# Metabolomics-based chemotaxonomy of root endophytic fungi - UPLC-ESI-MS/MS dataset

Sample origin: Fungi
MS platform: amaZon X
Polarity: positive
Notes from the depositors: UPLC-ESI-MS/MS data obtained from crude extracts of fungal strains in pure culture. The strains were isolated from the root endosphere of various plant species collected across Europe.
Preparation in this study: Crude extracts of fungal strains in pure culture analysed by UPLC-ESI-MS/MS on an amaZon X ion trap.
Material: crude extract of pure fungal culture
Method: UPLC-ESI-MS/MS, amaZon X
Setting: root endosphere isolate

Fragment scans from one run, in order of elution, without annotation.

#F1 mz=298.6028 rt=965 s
strong (>30%): 213.053 240.178 250.869 252.176 252.842 252.992 270.147 280.959
medium (5-30%): 212.092 251.026 268.332 279.303

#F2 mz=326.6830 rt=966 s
strong (>30%): 187.233 199.023
medium (5-30%): 158.985 184.224 185.085 209.121 221.023 228.897 230.066 251.087 256.829 268.336 269.182 283.022 285.336 293.131 307.215 312.115

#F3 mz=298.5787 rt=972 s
strong (>30%): 135.866 170.084 186.834 187.060 199.995 253.057 253.960 270.296 279.148
medium (5-30%): 206.802 223.178 229.771 239.084 241.052 268.960 280.271

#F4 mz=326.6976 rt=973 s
strong (>30%): 186.232
medium (5-30%): 187.238

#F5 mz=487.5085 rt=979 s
strong (>30%): 305.125 429.332 445.232
medium (5-30%): 210.038 315.095 337.123 345.239 367.244 426.269 430.311 440.266 441.241 443.271 446.287 469.365 470.288 471.420 485.331

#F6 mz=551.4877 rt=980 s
strong (>30%): 287.079 298.364 393.208 425.212 465.260 509.416 533.250 546.410 547.279
medium (5-30%): 199.011 343.091 419.151 463.371 466.207 507.218 532.434 548.394 549.433

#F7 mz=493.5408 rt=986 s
strong (>30%): 381.253
medium (5-30%): 269.125 382.267

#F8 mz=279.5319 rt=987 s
strong (>30%): 135.053 145.135 149.128 177.095 181.086 208.068
medium (5-30%): 107.103 109.116 159.101 163.135 167.083 173.089 174.990 176.115 191.028 209.004 221.074 247.057

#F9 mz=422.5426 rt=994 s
strong (>30%): 134.102 336.273 337.243
medium (5-30%): 148.118 195.089 296.226 321.114 322.192 338.278 350.243 377.282
weak (<5%): 135.135 351.278 378.238

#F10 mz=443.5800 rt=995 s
strong (>30%): 245.029 261.114 274.288 301.059 315.124 316.116 341.163 385.349 399.046 425.219 426.273 427.220
medium (5-30%): 239.243 271.091 311.259 337.116 397.183 415.099

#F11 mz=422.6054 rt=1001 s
strong (>30%): 336.245 337.243
medium (5-30%): 134.105 135.078 148.144 322.256 338.282 350.330 351.280

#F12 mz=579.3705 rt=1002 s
strong (>30%): 449.199 535.332 577.390
medium (5-30%): 297.173 331.109 375.140 425.063 447.300 448.295 467.211 487.803 523.275 536.407 551.415 560.374 561.279 562.401 563.360

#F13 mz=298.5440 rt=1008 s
strong (>30%): 183.140 195.116 199.928 212.153 239.053 251.240 252.992 255.022 279.022
medium (5-30%): 173.083 216.897 264.114 279.254 296.361

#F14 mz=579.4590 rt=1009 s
strong (>30%): 405.159 449.285 535.282 575.407 577.389
medium (5-30%): 331.140 361.237 375.290 432.178 447.288 455.301 461.412 489.326 509.129 521.410 561.349 562.311 563.380

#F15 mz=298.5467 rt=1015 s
strong (>30%): 183.022 229.896 231.147 239.053 261.057 279.303 282.193
medium (5-30%): 194.990 199.053 212.127 225.740 244.209 251.084 253.209 254.243 280.926 288.801

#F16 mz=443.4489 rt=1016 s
strong (>30%): 261.060 311.296 385.223 399.291 425.241
medium (5-30%): 271.092 301.129 313.125 315.177 316.165 367.264 383.158 387.208 397.240 415.293 416.236 427.222 441.333

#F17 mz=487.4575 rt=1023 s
strong (>30%): 305.128 429.280 441.265 445.263 485.335
medium (5-30%): 203.078 306.159 315.126 339.176 348.196 409.304 428.224 430.296 431.361 446.283 468.313 470.343 471.246

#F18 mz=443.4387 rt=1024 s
strong (>30%): 261.115 271.189 385.232 397.290 425.284
medium (5-30%): 287.104 300.169 309.196 311.153 312.150 341.190 371.199 383.199 424.145 424.400 426.055 427.184 441.248

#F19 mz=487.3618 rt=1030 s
strong (>30%): 305.112 445.265 485.347
medium (5-30%): 264.181 287.116 315.094 343.303 413.254 427.339 428.330 429.258 441.201 443.150 446.233 447.233 458.211 459.323 471.274

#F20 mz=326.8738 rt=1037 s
strong (>30%): 186.222
medium (5-30%): 187.181 295.209 299.023
weak (<5%): 184.137 285.025

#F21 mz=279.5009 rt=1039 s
strong (>30%): 149.111 163.184 177.063 208.103
medium (5-30%): 121.073 131.063 135.073 145.069 169.025 173.140 178.023 181.033 191.167 205.202 207.103 209.087 219.108 221.176

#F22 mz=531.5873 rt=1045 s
strong (>30%): 349.140 487.322
medium (5-30%): 331.082 359.204 362.667 411.249 430.850 461.888 473.180 473.380 485.276 486.300 489.236 490.254 513.322 515.248 520.529 521.415

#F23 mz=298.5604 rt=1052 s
strong (>30%): 110.116 143.991 149.959 151.053 168.209 250.804 251.210 254.162 272.968 278.053 280.187 286.053
medium (5-30%): 100.032 108.870 131.077 206.787 252.829 280.914

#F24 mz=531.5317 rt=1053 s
strong (>30%): 331.103 349.157 529.448
medium (5-30%): 303.287 315.220 359.167 387.286 411.189 445.459 465.220 473.317 482.357 485.110 487.261 489.287 512.163 513.261 515.336

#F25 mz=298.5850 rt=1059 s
strong (>30%): 113.116 187.007 195.084 216.803 219.201 229.115 239.021 252.819 257.022 262.960 265.147 270.834 274.022 274.772 275.119 275.771 281.084

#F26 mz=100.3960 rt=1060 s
strong (>30%): 100.649
medium (5-30%): 100.089

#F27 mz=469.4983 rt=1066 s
strong (>30%): 170.961 299.208 300.248 327.130 328.214 337.120 339.226 340.144 341.042 398.213 412.227 414.758 434.304
medium (5-30%): 392.282 400.230 419.125 421.777 451.292

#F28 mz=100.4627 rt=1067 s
strong (>30%): 100.061

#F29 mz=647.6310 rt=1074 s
strong (>30%): 441.288 591.357
medium (5-30%): 291.039 329.153 347.186 385.181 386.243 442.327 592.359
weak (<5%): 423.237 443.315 593.366

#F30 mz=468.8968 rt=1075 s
strong (>30%): 299.190 327.219 327.747 328.239 335.085 337.149 338.156 339.144 357.106 385.170 392.185 406.247 424.251 434.307 451.325 452.877 458.711 467.182

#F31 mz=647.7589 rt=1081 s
strong (>30%): 385.185 441.281 442.258 591.305
medium (5-30%): 234.992 273.076 291.084 329.135 347.189 386.219 535.319 592.332
weak (<5%): 367.156 600.382

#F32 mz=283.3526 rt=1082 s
strong (>30%): 184.059 202.024 203.028
medium (5-30%): 165.158 205.120 206.134 212.247 213.189 220.234 221.171 222.087 241.866 247.184 259.781 260.926 261.231 262.257 265.167

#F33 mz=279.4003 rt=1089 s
strong (>30%): 208.085
medium (5-30%): 109.110 123.091 135.111 149.077 151.055 159.084 163.109 167.050 177.101 207.161 209.130 218.852 233.196 247.175 259.946 261.118 271.143

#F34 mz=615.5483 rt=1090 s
strong (>30%): 523.479 534.289 597.454 613.297
medium (5-30%): 339.388 415.269 503.348 517.308 532.351 533.346 554.357 563.066 579.313 590.037 595.934 596.349 597.180 598.297

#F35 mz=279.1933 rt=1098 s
strong (>30%): 149.133 208.080 218.982 254.798 258.023 275.997 276.832
medium (5-30%): 121.122 145.182 167.060 169.046 177.125 181.037 207.084 209.013 255.893 259.134 259.983

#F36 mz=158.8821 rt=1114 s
strong (>30%): 142.000 149.953
medium (5-30%): 113.079 116.017 139.093 139.922 148.965

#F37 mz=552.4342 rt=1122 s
strong (>30%): 361.888
medium (5-30%): 326.175 359.874 473.358 491.109 492.159 492.523 493.230 494.181 497.017 520.737 523.107 523.787 524.652 533.036 533.287 534.210 535.178

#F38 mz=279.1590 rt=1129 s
strong (>30%): 135.138 177.076 208.103 219.022 259.111 276.797 277.240
medium (5-30%): 131.008 149.099 152.987 167.011 181.097 235.993 255.754 257.971 259.865 262.037 275.987

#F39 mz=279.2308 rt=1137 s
strong (>30%): 121.119 208.133 219.077
medium (5-30%): 149.043 177.001 191.099 207.049 219.979 248.930 257.890 258.949 259.816 260.984 261.928 264.009 275.990 276.746 277.308

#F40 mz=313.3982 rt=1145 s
strong (>30%): 109.126 123.118 125.115 195.034 257.217 265.901 289.716 295.149
medium (5-30%): 121.104 171.026 231.241 239.156 240.084 252.984 281.148 288.769 291.805 297.117

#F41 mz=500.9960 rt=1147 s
strong (>30%): 202.115 217.866 380.116 381.366 386.897 430.255 442.936 452.116 454.084 454.898 475.006 478.139 482.801 483.862 488.329 495.678 496.929
medium (5-30%): 485.772

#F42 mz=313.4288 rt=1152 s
strong (>30%): 109.096 123.104 151.068 219.136 257.152 309.241
medium (5-30%): 103.111 117.131 199.162 224.053 256.022 258.277 267.090 269.960 279.734 283.725 286.776 289.743

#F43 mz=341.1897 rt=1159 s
strong (>30%): 265.142 285.253 294.945 316.304 322.314 322.900 323.153 324.187 329.876
medium (5-30%): 103.116 137.097 170.928 189.022 247.213 256.147 276.021 281.960 283.218
